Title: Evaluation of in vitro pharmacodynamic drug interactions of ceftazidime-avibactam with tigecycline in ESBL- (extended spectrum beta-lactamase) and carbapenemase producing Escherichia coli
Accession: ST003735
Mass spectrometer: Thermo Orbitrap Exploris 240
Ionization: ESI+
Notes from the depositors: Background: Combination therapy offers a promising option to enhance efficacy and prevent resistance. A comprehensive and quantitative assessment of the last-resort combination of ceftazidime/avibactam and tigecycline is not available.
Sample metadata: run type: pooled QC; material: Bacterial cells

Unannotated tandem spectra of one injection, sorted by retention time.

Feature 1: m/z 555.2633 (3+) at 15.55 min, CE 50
228.4133:100 605.7844:37 319.4918:31 174.6926:29 468.4904:29 1442.2446:29 210.5383:29

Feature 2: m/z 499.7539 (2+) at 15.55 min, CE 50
228.4173:100 127.0867:13 112.2848:11 569.9140:10

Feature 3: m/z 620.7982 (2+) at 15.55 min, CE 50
228.4283:100 1086.5193:77 144.2947:51

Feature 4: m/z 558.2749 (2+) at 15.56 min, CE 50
228.4289:100 228.3971:37 730.3833:23 129.1021:19 472.4766:12 203.0752:12 116.0120:12 129.0658:11 751.6583:11 719.1851:11

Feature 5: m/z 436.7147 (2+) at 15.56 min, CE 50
228.4047:100 93.8831:48 129.1018:47 140.2619:44 863.4019:40 248.5314:36

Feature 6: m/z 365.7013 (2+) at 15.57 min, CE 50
228.4172:100 84.0809:23 363.6408:18 90.6231:16 220.3685:16 272.5903:15 148.2043:14

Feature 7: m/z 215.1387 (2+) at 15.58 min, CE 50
70.0650:100 72.0806:5 215.1407:4

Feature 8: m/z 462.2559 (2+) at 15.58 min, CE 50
228.4073:100 228.4399:25 169.1086:22 455.2378:20 462.2570:17 680.3512:14 595.3321:12 127.0868:11 112.0864:11 197.1029:10

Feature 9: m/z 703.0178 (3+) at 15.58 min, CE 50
228.4235:100 703.0182:95 171.0759:28 2044.9159:19 159.0766:18 1732.2028:17 161.1315:17

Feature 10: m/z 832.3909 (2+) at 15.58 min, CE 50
832.3839:100 228.4330:73 228.4023:55 573.2774:24 273.4634:22 598.9008:21 176.6865:18 214.1381:18 162.1654:17

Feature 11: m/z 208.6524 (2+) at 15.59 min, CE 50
228.4104:100 70.0649:65 84.0806:52 84.0446:15 181.0969:14 86.0965:13 60.0556:10 112.0869:8 94.3728:8 129.1027:8

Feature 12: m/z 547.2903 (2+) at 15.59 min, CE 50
609.3116:100 228.4160:93 129.1024:62 581.3217:26 868.4257:22 341.8186:20

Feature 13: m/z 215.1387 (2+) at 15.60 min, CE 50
72.0807:100 228.4069:71 228.4386:22 70.0651:22 55.0542:16 84.0808:15 366.5858:7 59.1729:6

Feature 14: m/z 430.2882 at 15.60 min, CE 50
228.4294:100 228.3971:40 70.0649:36 59.7135:8 52.0155:8 252.5100:7 58.1514:7 130.1319:7 61.1384:7 101.8376:7

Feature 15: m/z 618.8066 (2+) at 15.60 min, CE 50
228.4320:100 228.3995:65 618.8109:39 244.1310:15 197.1022:13 302.0143:13 1011.9441:12 129.1025:11

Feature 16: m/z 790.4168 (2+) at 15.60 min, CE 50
228.4238:100 790.4248:49 358.2394:24 239.9570:23 213.0843:20 484.1481:20

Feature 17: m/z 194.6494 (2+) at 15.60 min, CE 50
84.0807:100 86.0966:11 69.0701:8 228.4060:6 56.0495:6 378.4013:6 126.3778:5 109.1869:5 106.7461:5 389.0255:5

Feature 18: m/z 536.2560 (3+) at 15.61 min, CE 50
228.4242:100 696.8605:16 1414.6019:15 977.0594:14 616.0999:12

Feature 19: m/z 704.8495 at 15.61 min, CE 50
84.0806:100 704.8524:74 129.1026:56 86.0602:39 178.9544:36 527.5532:33 638.7145:32 265.9988:31 124.0882:31

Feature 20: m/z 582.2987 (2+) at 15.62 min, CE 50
582.2990:100 197.1033:38 950.4677:26 171.0760:24 143.0817:22 127.0865:19 228.4105:19 683.3428:17 175.1193:16 155.0817:16

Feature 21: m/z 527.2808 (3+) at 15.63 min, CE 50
228.4123:100 1014.9407:7 215.5983:7 167.5073:7

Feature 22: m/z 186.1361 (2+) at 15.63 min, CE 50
84.0807:100 86.0965:9 69.0700:5 129.1019:4 88.0395:3

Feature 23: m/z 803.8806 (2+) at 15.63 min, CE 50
228.4175:100 803.8821:14 166.0468:6 616.6472:5 918.6407:5 343.6013:4

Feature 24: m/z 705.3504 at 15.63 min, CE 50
84.0807:100 705.3473:47 129.1020:43 84.0444:39 86.0596:37 187.1068:28

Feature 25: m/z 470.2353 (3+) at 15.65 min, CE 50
228.4085:100 228.4391:19 597.7996:10 1096.6454:8 754.1187:7 165.8327:6

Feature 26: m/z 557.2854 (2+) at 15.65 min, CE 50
228.4188:100 129.1023:45 127.0869:30 284.9188:25 569.0254:23 601.7106:22 320.5330:21 151.0358:19 298.8513:18 202.0621:17

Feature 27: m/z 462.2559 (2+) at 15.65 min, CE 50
228.4176:100 176.0989:22 298.0263:22 272.5045:16 455.2315:16 754.1134:16 374.7238:15 103.4033:15

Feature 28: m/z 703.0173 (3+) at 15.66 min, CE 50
703.0207:100 228.4207:90 380.0952:25 1193.7500:25 379.3034:23

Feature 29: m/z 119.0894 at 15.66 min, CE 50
73.0841:100 72.0807:39 78.1359:32 78.3303:30

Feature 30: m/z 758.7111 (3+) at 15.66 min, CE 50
228.4123:100 469.3239:14 500.4803:12 622.4211:12 345.9362:11 161.1568:11

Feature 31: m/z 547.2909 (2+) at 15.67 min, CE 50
228.4285:100 609.3096:55 228.3976:28 129.1022:27 420.8659:18 124.8949:18 490.9844:18 286.4861:16

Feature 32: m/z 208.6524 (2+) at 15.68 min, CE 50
70.0649:100 84.0808:72 228.4055:47 181.0968:32 78.5936:21 63.0005:19

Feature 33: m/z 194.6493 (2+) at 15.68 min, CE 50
84.0806:100 86.0963:18 129.1019:8 69.0697:7 56.0494:3

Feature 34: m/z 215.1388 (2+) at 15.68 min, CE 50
70.0650:100 228.4173:6 215.1383:4

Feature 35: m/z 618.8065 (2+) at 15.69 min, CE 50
228.4106:100 618.8090:73 197.1035:31 685.3055:21 1023.5001:19 967.0828:17 319.8470:17 336.9235:17 207.9094:14 185.7765:14

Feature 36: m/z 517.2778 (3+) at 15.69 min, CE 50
228.4253:100 228.3946:15 422.2284:6 219.0827:5 537.7045:5 282.1074:5 294.7756:4 365.9760:4

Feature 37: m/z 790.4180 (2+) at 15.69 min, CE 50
228.4223:100 790.4193:40 562.7983:32 1133.2588:29 272.2265:27 562.2994:27 549.5888:26 371.8943:25 227.7622:24 586.6030:23

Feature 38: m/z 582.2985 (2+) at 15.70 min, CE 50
582.2993:100 197.1029:36 171.0762:26 950.4736:23 143.0816:23 127.0865:21 683.3486:15 390.7040:14 175.1190:14 155.0816:12

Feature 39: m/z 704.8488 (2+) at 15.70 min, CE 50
704.8504:100 228.4204:84 187.1069:38 669.3199:28 151.7422:25 211.8239:22 151.3193:20

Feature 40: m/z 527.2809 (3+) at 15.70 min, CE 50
228.4179:100 655.3392:23 752.4795:16 301.6429:15 658.1104:14

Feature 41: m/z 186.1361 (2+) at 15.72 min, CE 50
84.0806:100 86.0963:12 69.0697:7 129.1020:5 56.0493:4

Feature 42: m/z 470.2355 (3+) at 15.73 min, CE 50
228.4137:100 598.3044:39 191.6977:38 189.5122:34

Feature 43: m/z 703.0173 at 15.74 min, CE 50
84.0446:100 558.2268:77 667.5721:68 571.9285:66 382.4640:64

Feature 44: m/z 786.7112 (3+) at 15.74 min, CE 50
228.4271:100 228.3956:25 280.4394:11 192.0878:10 1691.7269:10 964.2192:9

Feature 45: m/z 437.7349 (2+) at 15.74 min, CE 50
228.4173:100 129.1026:21 200.2162:13 458.9138:12 213.6080:12 840.6867:12 106.3912:12

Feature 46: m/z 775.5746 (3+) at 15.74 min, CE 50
228.4020:100 228.4534:69 388.2906:44 1850.8193:25 329.1160:23 2170.0527:23 326.7342:20 358.6736:18 228.3417:18

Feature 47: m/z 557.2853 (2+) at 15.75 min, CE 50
228.4171:100 152.0380:17 348.2174:17 155.3570:17 878.8290:16 136.6852:16 150.7508:15 490.2416:14 225.8221:14 729.8628:14

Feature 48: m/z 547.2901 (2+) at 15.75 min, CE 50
228.4175:100 993.0319:4 129.1015:4 114.5881:4 599.4819:4

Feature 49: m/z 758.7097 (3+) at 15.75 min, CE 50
228.4259:100 989.0025:27 714.9619:20 386.8563:20 303.9283:20 503.1444:19 171.0754:18

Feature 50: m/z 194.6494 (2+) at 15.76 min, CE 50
84.0806:100 86.0963:17 69.0697:8 129.1018:7 56.0493:3

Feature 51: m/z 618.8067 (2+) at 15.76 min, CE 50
228.4123:100 618.8093:42 197.1031:24 148.7334:14 543.6612:13 406.9821:13 221.5750:12 277.2589:12

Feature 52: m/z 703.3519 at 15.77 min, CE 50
84.0443:100 127.0518:79 633.7075:74 440.2038:73 323.7836:70 129.1650:69

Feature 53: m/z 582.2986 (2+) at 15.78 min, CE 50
582.2996:100 197.1033:39 228.4100:33 950.4720:25 171.0763:23 127.0870:20 143.0815:17 175.1191:17 390.7054:14 683.3458:14

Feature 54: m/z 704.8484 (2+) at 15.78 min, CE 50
228.4264:100 704.8493:89 334.4915:39 291.3552:36 553.4086:33 312.7923:33 153.3756:31 301.6633:30

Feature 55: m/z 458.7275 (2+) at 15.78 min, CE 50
228.4319:100 129.1026:84 228.4000:81 141.0659:40 102.0553:34 143.0807:28 204.1813:21 95.8464:20 156.4888:19

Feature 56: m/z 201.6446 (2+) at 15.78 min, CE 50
84.0807:100 70.0652:57 228.4252:49 72.0807:30 228.3941:13 56.0494:12 112.0869:11 175.1188:10 67.0546:7 67.9277:7

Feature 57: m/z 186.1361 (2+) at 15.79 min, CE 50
84.0806:100 86.0963:11 69.0697:6 129.1021:5 56.0494:4

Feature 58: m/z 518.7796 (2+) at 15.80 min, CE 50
228.4170:100 552.2918:16 129.1021:15 124.5989:6 544.4851:6 304.2189:6

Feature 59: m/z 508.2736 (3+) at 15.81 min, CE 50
228.4170:100 1457.1694:18 206.1107:15 471.7372:15

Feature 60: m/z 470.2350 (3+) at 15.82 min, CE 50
228.4175:100 1191.0363:18 440.2350:18 894.3722:17 179.5571:17 433.7892:16 157.6399:15 173.5599:15

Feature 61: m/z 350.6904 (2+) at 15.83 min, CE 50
228.4177:100 84.0805:11 457.2135:9 174.1621:7 329.1552:7 85.3129:7 153.5104:6 194.1586:6 148.1179:5

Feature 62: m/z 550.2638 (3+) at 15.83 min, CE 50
228.4322:100 228.3999:62 453.8356:26 1243.5266:24 510.7476:24 509.2537:22 345.8594:21

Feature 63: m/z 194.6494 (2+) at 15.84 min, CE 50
84.0807:100 86.0963:18 228.4062:14 69.0699:6 129.1016:6 56.0495:5 70.0649:5

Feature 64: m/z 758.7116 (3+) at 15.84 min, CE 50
228.4062:100 228.4380:32 964.7563:7 959.9833:7 1030.1321:7 1938.2832:7 245.8558:7 854.9059:7 241.0953:6

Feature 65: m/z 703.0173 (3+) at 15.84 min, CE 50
228.4079:100 205.0639:30 646.1551:28 275.3759:27 277.4572:27 203.5594:25

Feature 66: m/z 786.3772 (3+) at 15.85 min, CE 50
228.4089:100 228.4591:30 1235.5153:23 1171.8351:23 572.4498:21 188.6012:18

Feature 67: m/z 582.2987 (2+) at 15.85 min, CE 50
228.4310:100 582.2982:96 228.3983:56 171.0768:43 950.4684:33 197.1028:26 143.0817:24 417.2029:19 735.8642:19 1122.3071:18

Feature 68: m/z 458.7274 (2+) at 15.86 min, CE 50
228.4315:100 228.4013:60 129.1027:48 467.2319:32 421.5635:31 730.3844:31 106.1376:31 290.1890:30 331.1034:30 685.9351:30

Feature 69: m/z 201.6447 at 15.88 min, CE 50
84.0809:100 70.0651:70 46.4793:39 76.7490:38 113.0284:32

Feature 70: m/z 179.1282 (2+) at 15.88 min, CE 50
84.0806:100 72.0805:16 130.0857:15 147.1125:13 228.4198:5 129.1024:5 56.0493:4 67.0541:4

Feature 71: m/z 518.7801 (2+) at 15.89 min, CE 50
552.2914:100 228.4095:95 129.1026:62 674.6293:42

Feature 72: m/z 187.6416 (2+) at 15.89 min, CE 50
84.0806:100 72.0807:18 130.0863:14 147.1125:10 85.0839:10 129.1024:7 228.4204:7 56.0495:5 67.0541:5

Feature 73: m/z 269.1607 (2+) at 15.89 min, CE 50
70.0651:100 228.4115:23 112.0871:14 234.6374:9 97.5459:8 91.6012:8 127.0880:8 101.0890:7

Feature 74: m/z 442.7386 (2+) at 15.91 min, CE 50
228.4087:100 228.4394:18 156.0767:16 110.0713:12 472.6276:11 103.0083:10 123.9315:9 599.6771:9 399.7837:9 220.5663:9

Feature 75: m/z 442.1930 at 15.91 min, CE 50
84.0809:100 110.0715:98 70.0651:92 156.0774:68 381.2519:36 155.8736:32 382.3909:30 428.3638:29

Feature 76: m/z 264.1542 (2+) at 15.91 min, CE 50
84.0806:100 228.4314:73 86.0961:65 110.0711:56 70.0652:48 228.3986:46 84.0444:44 249.1348:31 148.0616:19 130.0502:17

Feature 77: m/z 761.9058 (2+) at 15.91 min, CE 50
228.4188:100 228.3962:60 228.4710:34 533.7947:22 228.3487:21 1089.0394:21 167.3303:20 228.5310:19 260.2061:17 207.2158:17

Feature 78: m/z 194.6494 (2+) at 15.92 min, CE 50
84.0805:100 228.4048:55 228.4350:36 285.0767:17 86.0966:17 94.0801:15 119.4849:15

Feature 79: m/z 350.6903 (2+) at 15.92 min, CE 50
228.4178:100 521.9536:15 434.8622:13 149.0897:13 146.3383:12 94.5818:12 82.9322:12 308.0961:11

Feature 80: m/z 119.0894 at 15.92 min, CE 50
73.0840:100 82.9321:42 106.0212:41 104.0382:40

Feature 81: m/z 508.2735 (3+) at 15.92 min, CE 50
228.4180:100 1028.4612:21 327.5945:19 881.2182:19 256.0097:16

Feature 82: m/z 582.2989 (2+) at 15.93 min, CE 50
228.4174:100 237.1750:9 137.9286:8 167.5218:7

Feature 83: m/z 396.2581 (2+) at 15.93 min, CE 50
228.4023:100 396.2589:76 228.4348:74 268.1630:68 151.0839:22 169.0944:18 84.0807:14 123.0896:14 447.5921:12 102.7759:11

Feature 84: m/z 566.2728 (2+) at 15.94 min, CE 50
228.4278:100 228.3962:27 129.1028:24 661.6066:10 580.7922:9 180.7838:9 289.7911:8 156.5732:8 280.9927:8

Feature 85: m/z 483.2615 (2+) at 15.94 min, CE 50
228.4174:100 256.7160:18 138.8354:17 217.3758:17 126.9555:15

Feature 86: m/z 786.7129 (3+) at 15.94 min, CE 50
228.4174:100 1158.2537:6 206.2714:6 197.0414:6 1224.5247:6 349.7291:6 308.9297:5

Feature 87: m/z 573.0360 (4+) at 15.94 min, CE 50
228.4260:100 764.7367:30 485.7047:29 1204.5186:28 845.5325:26 557.2917:25

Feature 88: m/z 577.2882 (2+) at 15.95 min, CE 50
228.4267:100 980.2539:26 577.2850:24 149.7842:23 374.6237:21 136.0183:19 129.6343:19 137.9226:17

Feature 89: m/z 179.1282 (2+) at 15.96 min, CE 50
84.0807:100 72.0807:16 130.0862:12 147.1127:10 129.1022:6 56.0493:4 55.0540:3

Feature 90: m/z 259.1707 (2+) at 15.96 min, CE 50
84.0807:100 84.0443:22 86.0963:17 129.1021:14 228.4238:9 56.0495:8 102.0550:6 69.0698:4 130.0499:4 148.0610:3

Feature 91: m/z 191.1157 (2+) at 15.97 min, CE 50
228.4113:100 70.0650:72 110.0714:37 156.0768:17 84.0809:17 61.1100:5 64.3226:5 76.8472:5 244.9875:4 70.6257:4

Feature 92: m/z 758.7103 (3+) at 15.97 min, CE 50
228.4170:100 2034.5013:12 501.3748:10 490.5698:9 366.7187:9 215.0734:9 165.5667:8

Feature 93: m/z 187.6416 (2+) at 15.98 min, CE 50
84.0806:100 72.0807:14 130.0861:13 147.1127:12 129.1021:8 56.0494:4 67.0540:3

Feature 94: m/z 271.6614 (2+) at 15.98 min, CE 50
70.0651:100 228.4271:30 127.0867:10 163.3909:9 482.5016:8 388.9073:8

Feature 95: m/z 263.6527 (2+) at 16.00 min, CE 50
70.0649:100 84.0805:31 86.0961:31 228.4114:27 110.0712:21 84.0445:19 130.0500:13 249.1342:12 102.0548:10 60.2686:6

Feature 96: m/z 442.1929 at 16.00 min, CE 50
70.0650:100 156.0771:71 174.0019:54 408.7683:54 340.0071:52

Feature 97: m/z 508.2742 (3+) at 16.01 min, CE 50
228.4100:100 316.0963:21 157.0296:19

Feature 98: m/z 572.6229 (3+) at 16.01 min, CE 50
228.4172:100 730.3843:17 177.1028:16 1010.4800:16 303.6615:15 167.8240:14

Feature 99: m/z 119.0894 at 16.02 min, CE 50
73.0842:100 66.4647:32 78.4386:30 112.8387:28 87.3297:26 42.7667:25

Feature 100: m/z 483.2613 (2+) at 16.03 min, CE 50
228.4173:100 481.2565:12 112.0874:8 717.4478:6 108.5452:6
